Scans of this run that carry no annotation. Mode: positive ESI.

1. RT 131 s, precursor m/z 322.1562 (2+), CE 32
70.0289 19
72.0809 36
84.0444 7
84.0807 19
88.0396 7
99.0555 9
101.0709 6
127.0505 29
129.1024 76
134.0451 10
145.0612 7
155.0446 5
173.0559 7
208.1089 4
222.1238 8
226.1187 100
227.1215 10
239.1503 13
240.1338 28
254.1128 10
262.1403 9
272.1259 4
355.1593 6
372.1895 12
373.1724 40
390.1983 10
454.2307 4
529.2652 7

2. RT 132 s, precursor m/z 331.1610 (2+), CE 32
70.0289 44
72.0808 64
74.0238 8
84.0445 9
84.0807 22
88.0394 5
101.0709 13
127.0500 10
129.1023 100
134.0446 12
145.0611 23
157.0973 9
173.0555 18
222.1251 7
226.1184 38
239.1501 23
240.1341 31
244.1313 7
245.1418 7
254.1138 5
262.1393 24
272.1251 6
331.1610 7
372.1857 21
373.1723 35
390.1977 17
489.2692 8
546.2878 11

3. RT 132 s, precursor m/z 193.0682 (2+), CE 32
56.0499 21
84.9599 13
88.0218 13
100.9912 8
128.9866 13
129.0192 5
136.0620 100
137.0637 5
146.9967 13
165.0088 5
170.0654 55
170.5662 6
174.9910 10
175.0271 6
236.0779 5
284.0821 10

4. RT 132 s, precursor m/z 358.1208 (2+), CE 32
70.0288 34
72.0809 26
84.0810 44
127.0492 12
129.1024 27
134.0447 11
225.5766 9
234.0907 16
269.0933 7
277.1107 10
277.6042 11
278.6117 11
282.5945 14
283.0950 13
283.5870 8
291.6023 34
292.0969 23
294.0520 8
300.6073 64
301.1086 21
311.0821 13
312.0700 9
313.1223 9
340.6028 13
349.1161 31
349.6104 29
358.1206 100
436.0894 8

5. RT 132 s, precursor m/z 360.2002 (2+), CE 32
70.0289 5
72.0808 4
84.0809 100
85.0838 6
86.0966 38
88.0393 5
106.0501 16
110.0715 10
129.1025 68
198.1238 7
219.1344 5
226.1174 11
240.1335 5
244.1311 10
274.0259 6
285.1679 10
293.1043 5
293.6832 6
299.1661 9
307.6777 6
337.1511 4
351.6867 25
352.1807 7
355.1635 6
360.2009 56
373.1724 7
501.2684 5
591.2997 4

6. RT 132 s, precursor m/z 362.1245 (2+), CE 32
70.0289 100
72.0806 16
84.0801 19
127.0507 14
129.1025 10
134.0271 9
226.1191 23
276.1145 7
286.5995 7
295.6057 7
299.1156 15
299.6116 8
308.1215 16
312.1082 7
317.1277 22
319.0826 11
321.1090 19
329.6197 12
330.1180 59
330.6160 13
335.1128 9
339.1219 14
344.1136 44
344.6134 16
353.1173 30
353.6193 11
398.0896 8
416.0992 8

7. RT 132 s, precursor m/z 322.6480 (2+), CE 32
70.0288 22
72.0809 37
74.0239 4
84.0446 6
84.0808 21
88.0394 7
99.0553 9
101.0711 6
127.0504 30
129.1024 81
130.1057 5
134.0449 10
145.0608 8
155.0453 6
173.0559 7
222.1237 8
226.1187 100
227.1224 11
239.1507 14
240.1340 28
254.1138 9
262.1393 9
355.1618 5
372.1885 14
373.1721 39
374.1757 6
390.1993 9
529.2609 6

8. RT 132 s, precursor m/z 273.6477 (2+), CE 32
72.0809 30
84.0809 10
129.1024 100
130.1056 5
157.0970 9
239.1504 11
240.1344 12
372.1880 11
373.1728 14
390.1950 6

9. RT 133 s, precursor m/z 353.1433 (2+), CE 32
60.0444 29
70.0290 99
72.0805 49
82.1949 20
84.0458 25
84.0807 58
105.3903 20
110.0715 66
127.0489 25
129.1020 32
133.0616 21
226.1175 51
279.1452 25
286.6052 36
295.1172 35
324.1643 65
325.1393 31
330.1155 34
332.4947 29
334.1326 68
334.6370 24
338.1654 35
343.1389 100
343.6351 41
344.1162 25
435.2349 52
568.2559 34
683.2869 88

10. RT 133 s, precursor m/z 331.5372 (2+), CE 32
70.0289 45
72.0809 65
74.0237 9
84.0446 8
84.0809 23
88.0391 6
101.0708 13
127.0503 10
129.1024 100
130.1061 6
134.0454 14
145.0609 22
157.0970 9
173.0558 19
222.1212 6
226.1187 39
239.1499 23
240.1336 28
244.1314 6
245.1400 6
262.1394 22
272.1235 5
372.1881 16
373.1723 31
374.1709 6
390.1982 17
489.2655 5
546.2919 10

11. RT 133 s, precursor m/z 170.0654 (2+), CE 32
53.5333 12
56.0499 12
59.0730 17
78.9497 23
82.0656 13
88.0207 14
124.1114 21
136.0618 100
152.0737 16
157.0202 19
236.0473 27
276.7198 14

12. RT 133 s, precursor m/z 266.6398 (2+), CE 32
70.0655 26
72.0809 72
84.0442 83
85.7659 12
102.0553 44
110.0716 68
111.9778 9
112.0882 25
135.0168 13
155.1199 20
156.0768 40
157.1086 22
176.2436 12
182.3139 12
183.1137 100
184.1136 22
185.1018 14
237.9059 12
239.1501 13
248.9941 24
276.6291 25
284.0294 15
285.6366 18
286.1537 35
304.1606 30
335.1710 16
367.2094 40
372.4825 12

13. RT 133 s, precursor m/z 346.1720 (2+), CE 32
60.0448 4
72.0809 21
88.0392 8
105.0662 9
127.0872 12
142.0864 14
169.0981 6
187.1079 100
188.1109 8
215.1025 10
216.0976 7
390.2106 13
477.2422 56
478.2432 10

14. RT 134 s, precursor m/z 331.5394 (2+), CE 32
70.0289 40
72.0810 63
74.0240 6
84.0450 6
84.0808 23
88.0397 5
101.0709 10
127.0502 10
129.1024 100
130.1069 7
134.0443 13
145.0608 20
157.0971 10
173.0556 18
222.1234 8
226.1188 40
239.1512 21
240.1345 27
244.1312 6
245.1420 8
262.1400 23
272.1259 5
372.1894 19
373.1747 33
374.1791 6
390.1974 17
489.2692 6
546.2906 10

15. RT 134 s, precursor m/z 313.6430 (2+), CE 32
70.0293 10
72.0808 27
84.0446 8
84.0809 20
88.0394 10
91.0544 18
99.0553 11
110.0723 6
127.0506 32
129.1025 64
134.0441 5
149.0246 10
155.0471 6
222.1251 6
226.0677 5
226.1187 100
227.1235 10
240.1335 29
250.1076 7
254.1141 5
278.1045 8
281.0524 5
296.1117 15
299.0616 27
300.0634 6
355.1660 9
373.1715 32
374.1790 8

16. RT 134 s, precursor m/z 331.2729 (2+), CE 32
70.0288 45
72.0809 62
74.0239 7
84.0448 7
84.0808 18
88.0395 7
101.0712 10
127.0499 10
129.1025 100
130.1060 6
134.0455 15
145.0612 20
157.0974 11
173.0559 20
222.1249 7
226.1188 45
239.1498 19
240.1340 30
244.1307 6
245.1318 5
254.1139 5
262.1389 22
272.1255 5
372.1868 22
373.1729 31
374.1761 5
390.1967 20
546.2908 12

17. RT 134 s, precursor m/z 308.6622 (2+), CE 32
70.0290 100
70.0653 60
72.0809 9
84.0447 8
84.0810 16
88.0396 16
101.0712 13
112.0877 9
116.0703 30
128.0707 8
129.1025 36
166.1149 7
175.1199 9
218.8708 8
230.6354 11
239.1510 5
240.1359 12
251.6012 6
258.8636 8
262.1414 12
291.1565 6
299.6497 6
308.6656 15
387.1635 8
501.2071 6
502.1895 11
546.2857 15
547.2841 5

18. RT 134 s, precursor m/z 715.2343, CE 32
272.0695 43
282.0542 14
283.0475 12
293.0678 11
294.0541 15
297.0728 11
311.0806 18
312.0669 17
323.0773 11
325.0623 25
339.1056 12
351.0744 10
369.0874 14
381.0876 11
391.0714 14
408.1028 15
409.0844 12
419.0604 22
436.0938 100
453.1196 30
495.5205 9
547.1537 13
564.1844 24
607.2146 14
679.1984 14
680.1885 19
697.2300 99

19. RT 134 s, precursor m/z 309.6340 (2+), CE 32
70.0289 5
70.0654 5
84.0443 6
84.0808 5
130.0501 37
130.0860 4
136.0758 100
147.0459 7
147.0764 94
181.0973 6
265.1200 6
276.0861 12
291.1551 5
293.1125 13

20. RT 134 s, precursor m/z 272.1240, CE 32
72.0809 100
84.0809 7
111.0916 5
145.0616 14
173.0564 17
244.1272 4
272.1235 24

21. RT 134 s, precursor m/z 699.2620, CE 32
69.9722 11
256.0979 28
349.0876 17
379.1426 11
477.1712 16
574.2287 17
681.2431 73
699.2619 100

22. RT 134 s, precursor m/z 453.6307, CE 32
82.8729 34
84.0815 96
110.0719 41
129.1036 36
321.1922 100

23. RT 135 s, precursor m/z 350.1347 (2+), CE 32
84.0806 16
129.1025 8
170.5675 10
191.5735 5
217.5902 4
226.1031 43
226.5966 22
228.0799 4
234.6169 9
235.1098 13
247.1070 14
247.6005 11
248.1096 5
261.1069 6
261.6037 5
274.6117 10
275.1052 9
275.6026 6
283.6160 53
284.1097 44
284.6111 7
292.6211 72
293.1213 15
313.6273 5
341.1295 10
341.6220 16
342.1232 6
350.1343 100

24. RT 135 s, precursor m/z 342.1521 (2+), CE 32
70.0287 5
72.0808 37
84.0444 7
84.0808 13
101.0711 18
129.1021 43
130.1061 4
134.0450 4
173.0557 6
226.1197 6
239.1501 20
240.1322 20
244.1305 10
257.1615 6
262.1407 16
272.1245 12
276.1228 4
284.6360 11
333.1392 5
333.6392 9
342.1517 100
372.1856 8
373.1717 8
390.1983 5
400.1874 4
546.2844 7
661.3153 33
662.3228 8

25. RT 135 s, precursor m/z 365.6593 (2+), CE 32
70.0289 23
70.0653 100
87.0554 54
88.0393 25
98.0245 4
112.0877 6
116.0707 72
150.0182 5
167.0452 6
168.0299 7
185.0558 25
196.0622 6
255.1110 9
272.1368 10
327.6274 5
340.1261 7
348.6336 9
386.2204 13
387.1689 7
404.1907 5
501.2396 33
502.2397 9
557.2029 9
581.1984 7
598.2330 7
599.2153 5
616.2581 14
626.2435 5

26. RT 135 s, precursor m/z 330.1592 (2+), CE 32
70.0288 42
70.0653 13
72.0809 66
84.0444 15
84.0808 24
101.0708 12
112.0876 10
127.0503 10
128.0694 8
129.1023 100
134.0447 13
145.0607 21
157.0972 8
166.1137 12
173.0558 15
175.1193 12
222.1243 8
226.1185 40
230.6347 16
239.1507 24
240.1345 31
262.1393 22
308.1638 78
308.6652 18
372.1874 20
373.1715 33
390.1997 18
546.2897 11

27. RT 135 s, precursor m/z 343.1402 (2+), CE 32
70.0285 21
72.0807 39
84.0807 21
101.0708 9
129.1020 25
226.1178 10
241.1355 9
261.6350 12
262.1378 12
267.6167 10
276.6214 11
280.6244 17
285.1339 10
289.1353 25
289.6315 15
298.1428 37
298.6411 10
306.6312 9
311.1324 10
316.6150 11
320.1392 10
325.1320 20
325.6221 19
326.1260 10
334.1355 94
334.6337 36
343.1428 100
662.3134 20

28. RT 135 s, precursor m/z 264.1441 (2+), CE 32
70.0287 17
70.0651 14
72.0807 32
74.0238 6
84.0437 11
84.0808 36
86.0962 13
101.0705 11
127.0874 8
129.1022 87
130.9788 6
140.1066 21
157.0969 6
164.1066 9
182.1180 78
186.1130 36
191.9718 8
195.1142 6
198.1113 15
200.1279 58
210.1122 9
218.1373 16
226.1177 9
228.1233 88
240.1343 28
246.1338 100
247.1237 6
264.1440 44

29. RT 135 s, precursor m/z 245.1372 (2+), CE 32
55.0544 9
72.0809 100
73.0843 5
83.0604 4
84.0808 58
104.1069 12
113.0347 35
129.1023 54
130.1060 4
213.9239 4
222.1219 5
239.1503 20
240.1336 20
262.1407 5
372.1859 16
373.1718 18
390.1930 5

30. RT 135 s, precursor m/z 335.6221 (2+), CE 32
70.0288 68
70.0650 13
72.0807 24
84.0443 22
84.0810 54
101.0704 12
110.0715 18
114.0910 10
127.0507 29
129.1018 34
154.0500 12
172.1473 9
199.1087 15
234.0884 14
262.1373 11
277.1136 13
278.6124 34
297.0709 12
299.1958 13
300.6044 100
301.1085 19
311.0837 19
312.0700 13
317.2080 13
356.1020 14
425.1280 10
484.2003 13
516.2158 10

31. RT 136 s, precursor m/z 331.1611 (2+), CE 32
70.0290 39
72.0810 63
74.0241 8
84.0446 9
84.0810 22
88.0396 8
101.0715 14
127.0507 12
129.1024 100
130.1063 6
134.0455 12
145.0612 20
157.0975 10
173.0566 20
222.1240 7
226.1186 45
228.1333 6
239.1497 20
240.1340 31
262.1394 22
272.1269 6
331.1635 8
355.1617 5
372.1882 21
373.1726 32
390.1986 20
489.2630 6
546.2849 13

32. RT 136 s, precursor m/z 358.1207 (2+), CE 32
70.0289 34
72.0812 22
84.0808 52
88.0389 9
127.0502 16
129.1029 27
225.5754 11
234.0886 12
243.0990 8
277.1130 9
277.6050 10
278.6104 21
282.5960 15
283.0909 16
291.6008 43
292.0969 29
294.0527 11
298.0522 9
300.6071 81
301.1091 24
311.0797 13
313.1235 10
339.0735 9
340.6003 16
349.1164 40
349.6105 30
358.1210 100
436.0922 11

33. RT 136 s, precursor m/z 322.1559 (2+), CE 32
70.0289 19
72.0809 32
84.0445 6
84.0807 18
88.0394 6
99.0551 8
101.0706 6
127.0504 27
129.1024 75
134.0441 9
145.0610 6
155.0458 4
173.0559 5
222.1231 8
226.1186 100
227.1223 9
239.1504 12
240.1344 27
254.1136 8
262.1391 8
272.1263 4
355.1592 5
372.1876 13
373.1725 37
374.1752 4
390.1956 9
529.2631 5

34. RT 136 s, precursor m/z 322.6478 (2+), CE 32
70.0288 24
72.0808 39
84.0446 6
84.0807 20
88.0397 6
99.0552 9
101.0710 7
127.0505 29
129.1024 79
130.1059 5
134.0450 9
139.0863 5
145.0607 8
155.0449 5
173.0560 6
222.1243 8
226.1187 100
227.1230 10
239.1510 12
240.1342 28
254.1136 7
262.1408 8
355.1598 5
372.1876 15
373.1719 34
374.1729 6
390.1986 8
529.2590 6

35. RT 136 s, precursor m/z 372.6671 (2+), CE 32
70.0652 22
83.0606 11
84.0445 8
84.0808 22
87.0554 9
88.0392 6
102.0553 5
116.0706 14
120.0808 14
128.0823 5
129.1023 100
139.0867 5
216.0971 5
222.1244 13
223.1086 4
239.1504 24
240.1337 41
272.1247 7
355.1625 5
355.6411 5
501.2434 7

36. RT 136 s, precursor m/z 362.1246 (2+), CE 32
70.0288 100
72.0811 19
84.0812 25
127.0513 15
129.1029 9
226.1185 22
272.6103 8
275.0288 14
294.1227 7
299.1147 15
306.0559 9
308.1243 14
312.1047 8
317.1270 24
319.0793 10
321.1106 18
321.6104 7
329.6210 17
330.1164 53
330.6212 15
339.1217 14
344.1145 58
344.6126 18
345.1101 9
352.6352 7
353.1192 27
353.6228 10
416.1034 12

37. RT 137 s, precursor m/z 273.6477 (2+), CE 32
72.0809 30
84.0810 10
129.1025 100
130.1064 5
157.0969 9
239.1522 12
240.1341 12
372.1881 10
373.1739 16
390.2007 6

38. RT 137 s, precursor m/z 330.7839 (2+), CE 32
70.0288 41
72.0808 65
74.0239 5
84.0447 6
84.0807 21
88.0393 6
101.0712 10
127.0514 6
129.1025 100
134.0450 14
145.0610 20
157.0981 8
173.0561 18
222.1220 6
226.1189 42
227.1062 5
239.1496 23
240.1344 36
245.1380 6
254.1125 7
262.1386 21
273.6496 5
322.6459 6
372.1886 16
373.1708 36
390.2006 22
489.2610 7
546.2874 14

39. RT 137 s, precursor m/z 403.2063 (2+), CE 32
60.0447 14
62.6043 11
67.2657 11
72.0805 26
74.0602 70
84.0446 78
84.0809 46
101.0711 24
102.0550 15
103.3589 12
110.0707 18
110.9648 10
119.0819 59
126.8256 11
129.1025 25
130.0495 86
147.0773 100
195.0755 18
217.0802 19
217.7294 12
230.1118 29
234.1098 34
240.1342 12
394.7018 25
403.2035 36
553.7338 11
576.2930 41

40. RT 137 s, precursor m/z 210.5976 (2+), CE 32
56.0499 16
70.0650 23
74.0602 38
84.0444 20
88.9523 33
105.9343 19
110.0718 37
129.0177 19
143.0026 34
144.5646 12
147.0258 13
149.9619 28
156.0767 73
163.9399 17
164.1076 20
165.0059 14
183.0149 13
183.9118 23
188.9251 17
192.1017 22
193.0011 22
194.9420 100
196.9221 35
212.9501 32
228.0230 17
228.9552 15
229.0035 53

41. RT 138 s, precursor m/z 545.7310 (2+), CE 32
84.0445 14
84.0808 20
101.0710 10
102.0552 4
110.0715 37
129.1023 25
167.0928 7
181.0610 4
195.0874 14
227.0668 8
244.0925 4
266.1615 4
276.1550 9
288.1460 3
314.1362 5
323.1827 3
355.1232 6
470.2383 5
472.2042 17
472.7053 8
481.2090 4
536.7263 9
537.2234 7
545.7316 100
593.2348 3
607.2943 4
621.2232 5
678.2451 3

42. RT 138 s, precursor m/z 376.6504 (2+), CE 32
70.0649 9
84.0445 35
84.0807 11
87.0552 4
88.0387 4
101.0707 4
102.0544 7
110.0723 12
116.0707 4
129.1025 6
181.0604 7
227.0656 6
249.5948 8
252.0572 14
255.1079 4
305.1133 7
319.6217 4
328.1243 12
368.1392 11
369.6349 8
370.1347 4
371.1317 7
376.6501 100
378.6414 5
386.2100 7
443.1676 8
501.2397 13
730.2999 5

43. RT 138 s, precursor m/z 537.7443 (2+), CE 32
84.0446 53
84.0809 34
101.0711 42
110.0718 10
129.1025 92
157.0972 11
181.0611 24
185.0921 10
186.1233 33
198.0870 13
199.0721 12
204.1346 13
226.0799 26
227.0645 25
244.0921 23
261.1563 24
348.1876 14
355.1228 21
370.2095 12
445.2402 54
520.2243 16
520.7197 15
528.7396 100
529.2350 49
532.2764 19
537.7427 51
613.2157 14
703.3298 21

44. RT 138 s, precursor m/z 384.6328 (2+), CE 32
70.0651 52
84.0446 69
84.0808 19
110.0720 16
116.0703 12
129.1041 11
140.0811 11
195.0758 16
224.0325 19
241.0629 20
242.0444 11
251.0339 12
254.1233 58
261.5811 17
269.0463 21
270.0894 14
285.0470 11
310.0909 14
318.6009 17
327.1000 28
327.6082 26
336.1070 13
366.6218 47
366.7903 11
367.1199 28
375.6282 100
376.1243 42
384.6316 80

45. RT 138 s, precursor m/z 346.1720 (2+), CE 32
62.5518 19
89.7523 18
187.1089 100
232.0266 25
477.2385 44
480.0458 19

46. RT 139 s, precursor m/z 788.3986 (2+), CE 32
110.0719 8
120.0816 13
129.1026 36
172.3455 3
216.1369 5
240.1374 5
378.1965 5
558.2221 3
576.2755 4
707.3773 7
779.3846 5
779.8958 5
788.4030 100

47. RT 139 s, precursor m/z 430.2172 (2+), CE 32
77.4732 16
77.7360 16
84.0444 20
84.0808 29
95.8698 17
103.6218 16
110.0705 31
110.0961 29
129.1023 19
399.7070 57
400.2072 31
408.2196 100
408.7233 37
800.7789 18

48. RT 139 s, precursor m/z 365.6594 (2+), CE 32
70.0290 29
70.0652 100
84.0444 21
84.0805 6
87.0553 61
88.0393 27
110.0712 10
112.0866 8
116.0707 80
167.0447 9
168.0288 10
185.0553 28
195.0822 7
196.0609 6
255.1091 11
272.1370 7
327.6275 7
348.6345 8
386.2144 15
387.1647 9
484.1968 6
501.2383 41
502.2307 8
557.2022 9
581.1986 7
598.2160 7
599.2236 6
616.2609 15

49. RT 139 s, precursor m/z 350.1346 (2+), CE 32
70.0654 5
84.0442 8
84.0812 15
110.0715 9
129.1024 8
170.5676 6
191.5760 7
226.1026 30
226.5952 24
234.6169 13
235.1091 16
247.1103 6
274.6129 7
275.1068 6
275.6013 9
283.6170 47
284.1099 49
284.6096 7
292.6227 56
293.1231 13
313.6261 5
332.6155 5
341.1289 12
341.6211 27
342.1196 5
350.1333 100
488.6584 5
644.4863 5

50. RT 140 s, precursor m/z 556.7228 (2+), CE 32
84.0442 4
84.0808 8
101.0710 3
110.0716 14
129.1026 9
195.0875 3
227.0667 2
276.1566 3
326.1339 3
345.1649 3
355.1260 2
387.1643 2
435.1873 3
443.6917 2
478.1570 2
482.2211 2
483.1968 12
483.7007 4
492.2111 7
506.1509 3
528.2149 3
547.7158 5
548.2091 4
556.7219 100
607.2993 2
629.2728 2
809.2867 2
837.2878 3

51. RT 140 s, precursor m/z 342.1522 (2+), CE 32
72.0809 17
84.0805 15
86.0963 14
104.1068 100
113.1012 10
129.1030 22
132.1664 11
183.9117 9
184.0723 30
217.0027 15
597.5206 11

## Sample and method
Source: Homo sapiens
Mass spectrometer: Thermo Q Exactive HF-X Orbitrap
Sample: birth outcome: Not-live birth; material: seminal plasma; clinical group: normal semen quality; chromatography: Reversed phase; Acquity UPLC HSS T3 C18 (100 x 2.1mm, 1.8um); seminal quality: NSQ
Title: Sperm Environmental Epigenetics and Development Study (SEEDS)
